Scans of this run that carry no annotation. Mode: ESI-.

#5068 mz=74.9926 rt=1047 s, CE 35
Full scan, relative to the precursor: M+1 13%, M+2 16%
**very strong** 74.9926

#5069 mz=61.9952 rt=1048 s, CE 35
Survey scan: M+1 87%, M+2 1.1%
**very strong** 61.9872
**strong** 61.9952
**weak** 60.9920

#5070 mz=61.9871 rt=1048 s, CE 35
**very strong** 61.9872
**strong** 61.9952
**weak** 60.9920

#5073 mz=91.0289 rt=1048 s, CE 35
**very strong** 74.9896,91.0290
**strong** 50.0024
**weak** 64.0180,79.1058

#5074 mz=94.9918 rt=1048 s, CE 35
**very strong** 76.9689
**strong** 94.9918

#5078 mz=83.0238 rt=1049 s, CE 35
**very strong** 83.0239
**weak** 65.0134,65.9973

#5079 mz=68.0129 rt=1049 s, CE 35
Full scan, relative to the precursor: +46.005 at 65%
**very strong** 68.0130
**strong** 50.0025
**weak** 65.9975

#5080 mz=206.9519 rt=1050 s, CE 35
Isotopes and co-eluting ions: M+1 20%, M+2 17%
**very strong** 206.9520
**medium** 132.9834
**weak** 74.9926

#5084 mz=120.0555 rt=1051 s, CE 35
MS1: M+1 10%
**very strong** 120.0556
**medium** 94.9919
**weak** 60.9670,65.0133,65.9973,79.0289,93.0081,105.0321

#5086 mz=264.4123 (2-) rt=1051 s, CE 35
**very strong** 224.9426,225.4431,225.9416,237.9323,238.4326,251.4230,251.9206,290.9225
**strong** 215.9370,216.9361,218.3035,238.9311,250.9221,308.9335

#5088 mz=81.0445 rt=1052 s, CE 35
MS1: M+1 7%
**very strong** 81.0446
**strong** 65.0133
**medium** 64.0181
**weak** 65.9154

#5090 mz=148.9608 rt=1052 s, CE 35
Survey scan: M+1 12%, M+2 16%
**very strong** 74.9926,148.9610
**weak** 75.9934,90.9701,106.0399

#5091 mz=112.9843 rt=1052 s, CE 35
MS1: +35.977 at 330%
**very strong** 68.9946
**weak** 112.9845

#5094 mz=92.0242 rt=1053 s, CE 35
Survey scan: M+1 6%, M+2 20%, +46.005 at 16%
**very strong** 65.0133,92.0242
**medium** 50.0024
**weak** 64.0180

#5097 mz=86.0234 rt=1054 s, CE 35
**very strong** 86.0236
**medium** 77.9056,77.9369

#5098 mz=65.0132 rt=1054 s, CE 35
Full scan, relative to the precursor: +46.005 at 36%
**very strong** 65.0133
**weak** 64.0055

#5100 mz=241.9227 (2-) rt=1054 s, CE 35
**very strong** 74.9927,228.9330,241.9229
**strong** 215.9435,216.4436,228.9438,229.4337,250.9399
**medium** 193.9480,215.0935,226.9574,237.9491,263.9307,330.9155

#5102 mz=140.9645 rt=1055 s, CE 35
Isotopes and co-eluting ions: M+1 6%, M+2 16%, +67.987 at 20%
**very strong** 74.9926
**medium** 63.9612
**weak** 114.0087,140.9647

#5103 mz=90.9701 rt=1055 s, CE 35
**very strong** 90.9701
**medium** 74.9896
**weak** 50.0024,53.0783,56.0793,59.9661,64.0180,72.1055,85.8972,89.0001

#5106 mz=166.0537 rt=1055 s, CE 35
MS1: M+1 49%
**very strong** 166.0537
**strong** 79.9562
**medium** 74.9926,124.0507
**weak** 65.0133,80.9640,81.0446,82.0399,84.9762,90.0084,97.0396,109.0397,124.0871,139.0505

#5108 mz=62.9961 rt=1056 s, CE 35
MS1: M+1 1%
**very strong** 62.9962
**weak** 60.9920

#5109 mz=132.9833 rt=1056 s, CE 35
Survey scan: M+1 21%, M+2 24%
**very strong** 132.9833
**medium** 74.9926
**weak** 65.0133,91.0290,93.0002,106.0399

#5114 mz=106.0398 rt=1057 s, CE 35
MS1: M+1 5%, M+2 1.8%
**very strong** 106.0399
**medium** 64.0181,65.0133
**weak** 59.9954,79.0289

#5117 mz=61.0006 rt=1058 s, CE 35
**very strong** 60.9919

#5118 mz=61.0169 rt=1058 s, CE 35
**very strong** 60.9919

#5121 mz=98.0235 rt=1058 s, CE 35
**very strong** 98.0236
**weak** 66.0086,70.0285

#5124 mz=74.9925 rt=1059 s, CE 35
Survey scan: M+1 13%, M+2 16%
**very strong** 74.9926

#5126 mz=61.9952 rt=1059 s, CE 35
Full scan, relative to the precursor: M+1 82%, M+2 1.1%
**very strong** 61.9872
**strong** 61.9953
**weak** 60.9919

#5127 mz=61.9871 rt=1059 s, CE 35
**very strong** 61.9872
**strong** 61.9953
**weak** 60.9920

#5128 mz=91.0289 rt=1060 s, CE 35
**very strong** 91.0290
**strong** 50.0024,74.9896
**medium** 64.0181
**weak** 57.0675,59.9661,65.0133,66.9024

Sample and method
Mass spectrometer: Q Exactive
Run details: material: standard mix of compounds in water; method: HILIC negative mode DDA; run type: standard; chromatography: HILIC; SeQuant ZIC- pHILIC (150 x 2.1mm,5um); sample source: Standards
Study: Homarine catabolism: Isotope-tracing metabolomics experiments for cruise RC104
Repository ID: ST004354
